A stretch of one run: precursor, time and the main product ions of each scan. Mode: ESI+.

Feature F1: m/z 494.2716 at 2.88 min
strong (>30%): 494.2707
medium (5-30%): 133.0846 491.2668 491.7652
weak (<5%): 89.0555 144.0765 151.0400 166.0907 177.1117 185.0818 188.1023 210.1191 221.1390 232.1283 313.0925 351.1161 483.2769 484.2832 484.7913 491.1985 492.3015 492.7487

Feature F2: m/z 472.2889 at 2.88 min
strong (>30%): 89.0555 133.0842 177.1126
medium (5-30%): 87.0404 102.0650 117.0888 124.0788 131.0665 144.0761 146.0942 155.1002 164.1045 168.1092 199.1179 221.1381 243.1567 244.1511 279.1495 469.2855 470.2780
weak (<5%): 134.0889 403.1423

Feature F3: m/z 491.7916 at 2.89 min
strong (>30%): 89.0567 133.0765 144.0748 166.0905 177.1103 179.0704 181.0666 188.0968 205.0822 210.1175 239.1059 281.1332 293.1427 305.1614 348.1254 371.2286 405.2017 437.1191 483.2748 483.7820 489.2483 490.2590

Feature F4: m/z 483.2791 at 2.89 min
strong (>30%): 89.0550 133.0825 144.0752 166.0882 177.1128 188.1049 210.1151 481.2382
medium (5-30%): 117.0885 151.0388 221.1402 225.1402 230.1586 232.1333 265.1622 276.1549 281.1302 285.0104 389.0848 463.2697 480.1175 480.2612

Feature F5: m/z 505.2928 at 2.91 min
strong (>30%): 133.0830 144.0753 166.0897 221.1364 233.0783 267.0579 295.0484 313.0587
medium (5-30%): 89.0558 177.1102 178.9997 188.1013 210.1160 232.1293 243.1563 254.1455 285.0667 293.1003 293.1349 295.1876 296.0504 314.0627

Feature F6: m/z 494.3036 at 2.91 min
strong (>30%): 89.0565 124.0806 133.0837 155.0976 177.1117 221.1384 267.0528 285.0627 301.0953 303.0323 459.1355
medium (5-30%): 102.0668 178.9972 230.0679 233.0807 249.0484 281.1388 283.0924 283.1531 285.0214 305.0356 491.2679

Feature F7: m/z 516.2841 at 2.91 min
strong (>30%): 516.2844
medium (5-30%): 89.0565 124.0788 133.0845 175.0996 177.1109 188.1005 193.1585 199.1212 209.1541 211.1676 212.1745 233.0789 307.1479 513.2768 513.7792
weak (<5%): 135.1142 221.1391 230.0691 305.1202 505.7935 514.2916

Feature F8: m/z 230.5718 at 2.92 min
strong (>30%): 105.0303 197.0124 215.0221
medium (5-30%): 106.0356 145.0146 149.0583 150.0609 160.9892 163.0278 179.0008 181.0364 207.0536 225.0625
weak (<5%): 180.0062 198.0161 212.1015

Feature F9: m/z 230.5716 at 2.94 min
strong (>30%): 105.0303 179.0008 197.0119 215.0222
medium (5-30%): 106.0342 145.0160 149.0584 150.0627 160.9894 163.0239 181.0378 207.0526 225.0684
weak (<5%): 107.0357 184.0058 209.0491

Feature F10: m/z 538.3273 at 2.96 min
strong (>30%): 89.0553 133.0830 177.1100 221.1391 230.0716
medium (5-30%): 87.0431 90.0603 124.0791 131.0674 146.0926 155.0984 163.1115 166.0920 197.0713 199.1210 212.1226 233.0736 239.1480 243.1491 331.1521 409.0936 463.1256

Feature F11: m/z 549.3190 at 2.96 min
strong (>30%): 337.1050
medium (5-30%): 133.0834 233.0775 338.1088
weak (<5%): 89.0561 144.0757 177.1103 221.1336 337.1660 339.1100

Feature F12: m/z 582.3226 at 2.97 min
strong (>30%): 582.3233
medium (5-30%): 579.8447 580.3435
weak (<5%): 89.0574 133.0859 144.0783 166.0923 177.1076 210.1195 232.1290 233.0749 254.1389 265.1514 298.1819 321.2357 337.1059 395.1995 476.1446 477.1505 571.3347 571.8299 579.3104

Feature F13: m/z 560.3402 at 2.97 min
strong (>30%): 89.0555 133.0843 177.1124
medium (5-30%): 102.0627 117.0878 134.0887 155.0995 178.1131 199.1265 221.1388 233.0792 239.1455 243.1471 265.1596 293.1365 335.1777 337.1027 338.1010 349.1635 351.1797 549.8099 557.8330

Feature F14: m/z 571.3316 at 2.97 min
strong (>30%): 89.0555 133.0840 144.0757 177.1132 188.1034 365.1360
medium (5-30%): 166.0892 181.0474 199.0943 210.1148 221.1336 232.1267 233.0773 276.1583 339.1699 361.1657 397.1307 549.8214 567.8011 568.2978 568.3307 569.3008

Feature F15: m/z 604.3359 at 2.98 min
strong (>30%): 604.3354
medium (5-30%): 593.3439 601.3262 601.8630
weak (<5%): 89.0574 133.0841 144.0755 166.0843 177.1114 188.1014 210.1199 232.1319 254.1477 335.1874 337.1095 351.1703 365.1307 393.1881 409.0482 593.8395 594.3519 602.3602

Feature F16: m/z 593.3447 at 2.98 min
strong (>30%): 89.0567 133.0836 144.0741 166.0884 177.1105 188.1034 589.8120
medium (5-30%): 83.0470 87.0380 117.0881 149.0582 177.1327 199.1263 210.1183 232.1279 233.0770 252.1616 276.1566 283.1712 337.1071 590.2946 591.3118

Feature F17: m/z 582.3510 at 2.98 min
strong (>30%): 89.0553 133.0841 155.0975 177.1111 199.1236 221.1348 337.1062
medium (5-30%): 87.0416 102.0633 131.0682 146.0891 210.1150 228.9768 243.1504 375.1795 381.2152 571.3259 571.8221 579.2012 579.2812 579.3376 580.3192

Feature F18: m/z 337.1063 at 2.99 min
strong (>30%): 337.1046
medium (5-30%): 335.1855
weak (<5%): 105.0269 137.0933 138.0867 152.0678 153.0179 155.0967 181.0517 181.0933 195.1125 221.0399 241.0869 275.1038 285.0630 295.2012 300.0567 300.1042 313.0612 314.0938 320.1530 323.0414

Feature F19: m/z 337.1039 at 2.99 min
strong (>30%): 337.1057
medium (5-30%): 335.1830
weak (<5%): 147.1158 169.0848 205.1266 215.0287 227.0940 251.1296 258.8683 313.0585 319.1621

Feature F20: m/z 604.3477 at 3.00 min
strong (>30%): 89.0573 133.0849 155.0978 177.1113 365.1329
medium (5-30%): 87.0377 90.0586 117.0893 131.0716 199.1261 210.1201 232.1312 243.1500 265.1680 325.1495 337.1103 351.1819 415.2697 600.7948 601.3297 601.8318 602.3612

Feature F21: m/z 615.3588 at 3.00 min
strong (>30%): 89.0561 133.0823 144.0754 166.0907 177.1114 188.1025 210.1165 221.1395
medium (5-30%): 232.1304 233.0760 254.1422 276.1558 277.1176 289.1550 337.1003 387.1620 611.8217 612.3307 612.8344 612.8862 613.3590 615.3660

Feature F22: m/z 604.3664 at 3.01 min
strong (>30%): 89.0568 133.0834 177.1105 199.1263 243.1518 277.1131 337.1043
medium (5-30%): 124.0756 133.0625 134.0851 155.0978 219.0624 221.1378 265.1181 265.1630 266.1675 343.1980 351.2097 435.4359 449.6880 593.8522 601.8302

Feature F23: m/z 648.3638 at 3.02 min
strong (>30%): 337.1040 648.3628
medium (5-30%): 89.0545 133.0834 146.0937 151.0756 177.1078 199.1290 221.1398 243.1462 335.1840 338.1107 392.2205 645.3491 645.8842 646.3896
weak (<5%): 178.1144 265.1637 336.1916 358.1207 365.1364 645.3975

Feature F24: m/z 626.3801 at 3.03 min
strong (>30%): 623.0327 624.0326
medium (5-30%): 622.0232
weak (<5%): 89.0575 133.0836 177.1111 199.1255 233.0792 239.1454 277.1077 291.9334 330.9514 337.1041 379.2238 394.9702 451.1567 478.9940 540.9996 623.3401

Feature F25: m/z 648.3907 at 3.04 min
strong (>30%): 337.1054
medium (5-30%): 89.0558 124.0797 133.0837 177.1152 243.1503 335.1849 338.1046 646.3775
weak (<5%): 80.0506 199.1229 221.1349 233.1334 265.1584 305.1346 351.2099 363.2040 399.1599 604.8563 627.3738 632.4189 645.8427

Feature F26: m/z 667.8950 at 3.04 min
strong (>30%): 83.0458 89.0557 133.0835 134.0946 175.1005 177.1128 199.1223 221.1425 281.0384 309.1696 337.1054 339.1950 342.0796 351.1909 351.2184 397.2453 441.2568 566.8420 656.9008 665.2952 666.3619 667.8907

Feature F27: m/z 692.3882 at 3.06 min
strong (>30%): 133.0840 692.3893
medium (5-30%): 87.0400 89.0543 97.0620 101.0559 144.0763 165.0912 176.1039 221.1338 277.0823 351.2098 353.1965 361.2067 368.2183 379.2058 515.3259 536.3646 681.4117 689.3652 689.8970 690.3922

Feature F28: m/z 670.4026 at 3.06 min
strong (>30%): 83.0467 89.0542 95.0448 121.0662 125.0892 133.0787 155.0998 177.1086 178.1139 181.0498 188.1191 207.1336 211.1386 221.1369 235.1381 265.1609 292.1516 311.1822 346.1350 411.2448 534.3320 667.8807

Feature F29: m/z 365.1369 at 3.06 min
strong (>30%): 365.1371
medium (5-30%): 286.1462 332.1504 333.1520 363.1441 363.1835
weak (<5%): 123.0310 153.1141 169.1058 197.0219 199.0687 207.0111 207.0826 215.0617 230.0798 239.1023 243.1163 249.1037 267.1790 347.2275 355.1456 363.2173

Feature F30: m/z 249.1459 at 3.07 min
strong (>30%): 249.1461
medium (5-30%): 105.0314 135.0853 145.1012 166.0823 211.0995 218.1032 229.9339
weak (<5%): 179.0063 191.1049 207.1367 220.0975

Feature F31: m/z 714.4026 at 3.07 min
strong (>30%): 714.4001
medium (5-30%): 89.0568 95.0431 123.0795 133.0607 166.0925 167.1080 177.1084 221.1343 243.1565 273.1548 309.1760 349.1975 369.2209 624.3858 645.3322 691.0059 699.8966 711.2473 711.3864 711.9088 712.3728

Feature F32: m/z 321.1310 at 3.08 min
strong (>30%): 321.1310
medium (5-30%): 319.1171 319.1527
weak (<5%): 116.0316 117.0911 123.0404 123.0788 137.0589 195.1743 209.1421 232.1409 233.0712 234.1033 236.0865 237.0168 285.1851 301.1059 301.1822 303.1145 313.1534 319.0791 319.2098

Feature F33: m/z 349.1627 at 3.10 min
strong (>30%): 349.1612
medium (5-30%): 141.0936 347.1917
weak (<5%): 97.0610 113.0548 125.0964 135.0724 151.1020 167.0759 189.1066 201.1235 219.0676 219.1010 231.0588 247.1660 255.2056 260.1058 263.1154 275.2028 289.1786 329.1625 347.1481

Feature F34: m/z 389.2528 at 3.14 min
strong (>30%): 389.2519
weak (<5%): 125.0541 139.0751 149.0867 161.0584 167.1008 192.0801 203.1368 220.0727 222.9824 231.1415 235.0958 241.1774 255.1204 265.0814 268.1144 275.0984 281.0507 308.1201 324.1470 338.1100 351.1178

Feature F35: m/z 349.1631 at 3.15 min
strong (>30%): 349.1626
medium (5-30%): 347.1819
weak (<5%): 122.1111 123.0787 147.0425 179.0194 188.0529 207.0998 211.0913 232.1255 233.0799 235.0936 272.1373 285.1817 311.2186 329.1814 331.1601 331.1959 332.1459 341.4043 347.1416 347.2273

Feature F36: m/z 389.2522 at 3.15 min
strong (>30%): 389.2517
medium (5-30%): 233.0798
weak (<5%): 121.1011 123.0418 150.1206 168.0392 181.1031 183.0682 197.0757 203.1087 209.0720 219.1856 232.1489 243.1725 282.0799 330.1696 333.1672 334.0432 337.1105 351.2258 372.1986 381.6866

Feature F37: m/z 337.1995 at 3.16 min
strong (>30%): 337.1989
medium (5-30%): 335.1827
weak (<5%): 85.1013 93.0686 99.0753 107.0811 196.1392 209.9742 226.0748 247.1228 248.1413 250.0523 265.1426 267.0117 271.0945 274.0963 278.1463 287.1434 301.1992 307.1070 317.1741 319.2904

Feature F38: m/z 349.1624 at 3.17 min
strong (>30%): 349.1626
weak (<5%): 125.0932 143.1043 151.1198 153.0575 165.0991 197.9917 207.1056 224.0711 225.0682 233.0786 249.1441 261.0643 264.1713 278.1361 291.1288 331.2494 333.2006 335.2440 341.7100 347.1489 347.1938

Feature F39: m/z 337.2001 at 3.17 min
strong (>30%): 337.1990
medium (5-30%): 335.1442 335.1784
weak (<5%): 143.1066 173.0856 179.0628 183.0637 191.0578 203.1418 205.1649 217.0762 221.0804 221.1145 248.0759 251.1300 261.0730 269.0494 275.2013 284.1296 331.2077 332.6858 335.2240

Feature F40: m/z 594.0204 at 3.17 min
strong (>30%): 133.0835 181.0481 191.0704 199.1265 263.0916 337.1048 365.1399 591.3132 592.3517
medium (5-30%): 167.0732 215.1074 229.1878 232.1314 233.0747 243.1620 249.1438 279.0865 282.0823 385.2009 389.0439 414.1078 507.3072

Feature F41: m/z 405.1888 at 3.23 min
strong (>30%): 403.1711 405.1895
medium (5-30%): 86.0919 163.1141 165.0795 220.2295 221.1174 233.0708 243.1759 270.1886 274.0867 309.1969 316.6680 318.1106 327.0740 332.6596 347.1563 359.1385 373.2200 387.2036 403.2029 403.2311

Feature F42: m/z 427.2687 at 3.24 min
strong (>30%): 425.2145 427.2661
medium (5-30%): 147.0706 245.1115 375.1959 425.2766
weak (<5%): 101.0601 123.0465 197.1112 199.0516 199.1359 201.0438 230.0539 235.1646 242.1588 255.1062 255.1345 280.1088 351.2083 377.0980 386.1245 410.2541

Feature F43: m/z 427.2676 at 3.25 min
strong (>30%): 427.2677
medium (5-30%): 225.1489 235.1579 311.1210 425.2205
weak (<5%): 143.0903 152.9928 156.1161 173.1251 175.0963 186.0670 212.0693 221.1478 235.0791 251.1221 307.0421 367.2130 373.1136 376.2949 395.1264 402.0192 419.7032

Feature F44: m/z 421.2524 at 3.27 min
strong (>30%): 419.2376 421.2570
medium (5-30%): 163.1143 235.0949 305.1310 356.1501 385.2369 419.1526
weak (<5%): 149.0596 151.0834 179.0619 207.0804 229.0723 264.9985 307.0803 327.6620 333.2032 343.1847 346.6779 367.2545 376.9682 403.2035

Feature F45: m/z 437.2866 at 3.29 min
strong (>30%): 435.2305 435.2704 437.2867
medium (5-30%): 129.0483 131.0822 181.0804 204.1098 211.0624 213.1637 265.1548 279.1197 283.1370 302.2325 309.1822 337.1001 337.2025 347.0255 366.1139 421.2298 432.7665 434.7675 435.7155

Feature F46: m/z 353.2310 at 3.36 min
strong (>30%): 353.2304
medium (5-30%): 335.1984 351.2119
weak (<5%): 81.0672 99.0752 148.0852 149.0898 153.0913 163.0757 165.1222 181.0725 184.1030 203.1105 206.1581 209.1160 213.1660 223.1350 224.0601 269.1841 273.1580 291.1242 304.6663

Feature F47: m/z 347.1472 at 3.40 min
strong (>30%): 347.1473
medium (5-30%): 155.1055 173.1199 213.1450 232.0994 275.1968 293.2115 295.2278
weak (<5%): 81.0642 95.0811 119.0771 125.0898 147.1176 167.1055 189.0916 217.1240 221.0890 269.0962 277.2244 279.0991 294.1221 311.0593

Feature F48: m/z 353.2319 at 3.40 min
strong (>30%): 353.2324
medium (5-30%): 101.0561 149.0632 217.9673 351.2019
weak (<5%): 151.0529 184.0688 198.1088 207.1403 219.0977 232.1701 249.1099 250.1523 258.1915 262.0478 263.0853 279.1553 283.1497 291.1687 310.1150 313.0957 317.1679

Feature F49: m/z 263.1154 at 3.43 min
strong (>30%): 261.1101
medium (5-30%): 263.1153

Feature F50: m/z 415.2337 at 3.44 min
strong (>30%): 149.0568 415.2364
medium (5-30%): 89.0582 115.0355 121.0637 125.0942 133.0976 153.0890 171.1021 175.1128 184.1394 189.1120 193.0902 203.0940 227.1323 235.1375 261.1140 296.0974 307.1156 308.1263
weak (<5%): 179.1066 317.1792

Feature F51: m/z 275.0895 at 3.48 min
strong (>30%): 275.0902
medium (5-30%): 85.0620 167.1034 175.1385 183.0845 189.1426 193.0966 213.1786 216.0287 221.1212 223.1185 240.1919 259.1640
weak (<5%): 96.0486 157.0851 163.1104 184.1067 217.0971 233.0698 260.0710 268.9285 273.2197

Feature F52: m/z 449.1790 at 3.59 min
strong (>30%): 449.1797
medium (5-30%): 133.0623 447.2023 447.2571
weak (<5%): 107.0815 193.1164 227.1279 241.1421 249.1094 253.1335 271.2101 273.0287 289.1009 297.1309 343.1736 349.1998 395.2918 403.7330 411.2349 412.2557 429.2579 446.7363

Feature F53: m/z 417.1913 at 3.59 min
strong (>30%): 417.1898
medium (5-30%): 83.0800 149.0552 207.0950 233.0761 233.1182 261.1082 399.2465 415.2153
weak (<5%): 129.0742 133.1010 169.0517 231.1293 245.1497 269.0884 301.1348 324.0979 363.2371 371.0391 382.3300 415.1125 415.2486

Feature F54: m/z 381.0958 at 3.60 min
strong (>30%): 233.0775 381.0952
medium (5-30%): 81.0669 121.0988 141.0869 167.1062 171.1078 191.1049 209.1156 217.0919 230.0683 234.0797 265.1062 269.0686 279.1501 285.0605 311.0604 344.2936 361.2466 363.1962 363.2392 379.2041

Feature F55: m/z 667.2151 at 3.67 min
strong (>30%): 337.1054 353.1002
medium (5-30%): 338.1078 354.1021
weak (<5%): 351.1943 355.1056 366.1396 665.4065 665.4486

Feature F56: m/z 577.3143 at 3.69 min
strong (>30%): 261.1093 337.1040 365.1366
medium (5-30%): 261.1497 334.2088 335.1771 337.1752 337.1982 338.1053 339.1118 351.1924 366.1366 419.2473 461.2372 519.2865 521.3216 575.2783 575.3180 575.3613
weak (<5%): 183.1158 336.1813 377.2361

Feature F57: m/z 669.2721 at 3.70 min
strong (>30%): 669.2730
medium (5-30%): 337.1045 353.1003 354.1010 549.2278 609.2532 610.2624 667.3344
weak (<5%): 121.0623 169.1041 227.1437 228.1420 337.1853 337.2305 338.1041 391.2158 489.2169 611.2587 649.3538 663.6150 666.4055 666.4494

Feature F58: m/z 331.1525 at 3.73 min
strong (>30%): 149.0577 165.0540 331.1521
medium (5-30%): 150.0591 166.0546 295.2297
weak (<5%): 105.0288 121.0269 121.1009 135.0787 140.1138 144.1071 149.0904 166.8882 173.1165 223.0920 233.0627 245.1906 265.1364 292.1865 293.2147 294.2256

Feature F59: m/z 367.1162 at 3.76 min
strong (>30%): 365.1377 367.1177
medium (5-30%): 142.0554 243.0962 357.1755 365.1934 365.2383
weak (<5%): 133.0575 134.1004 141.0890 181.0869 191.1950 205.1251 225.1644 245.1857 265.1528 267.1233 267.1439 337.1319 349.1121 350.1001 350.2485

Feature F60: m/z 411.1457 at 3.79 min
strong (>30%): 121.0994 149.0597 243.1382 375.2502 409.0938 409.2133 409.2640
medium (5-30%): 89.0574 143.1018 187.1209 221.1592 235.1018 253.0927 265.1958 297.1403 303.0548 319.2231 344.0923 365.2087 377.1965 393.2199 407.2365

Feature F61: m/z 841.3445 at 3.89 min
strong (>30%): 841.3471
medium (5-30%): 279.1750 721.3093 781.3326 782.3246
weak (<5%): 125.0954 181.1055 199.1298 205.0796 217.1396 235.1303 237.1626 245.1364 329.1750 339.1964 401.1779 481.2192 541.2339 661.2787 739.5911 781.1834 839.4059

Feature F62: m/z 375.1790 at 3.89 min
strong (>30%): 375.1798
medium (5-30%): 149.0567 236.1360 255.1550 309.2385 373.1672
weak (<5%): 109.0984 135.1014 149.0126 152.8615 161.0957 178.9891 185.1504 199.0310 205.0115 227.1046 229.0904 277.1365 315.0548 320.1740 333.0718 334.1023

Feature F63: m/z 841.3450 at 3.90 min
strong (>30%): 841.3463
medium (5-30%): 781.3226
weak (<5%): 157.0990 195.1164 209.1288 279.1728 339.1933 439.2195 519.2861 541.2401 580.3347 601.2657 602.2609 661.2918 708.8079 721.3010 722.3089 782.3203 783.3357 838.5646 839.3390 839.4418

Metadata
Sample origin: Homo sapiens
Mass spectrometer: maXis
Sample: clinical group: healthy; material: skin
Project: DrugMetabolism
Repository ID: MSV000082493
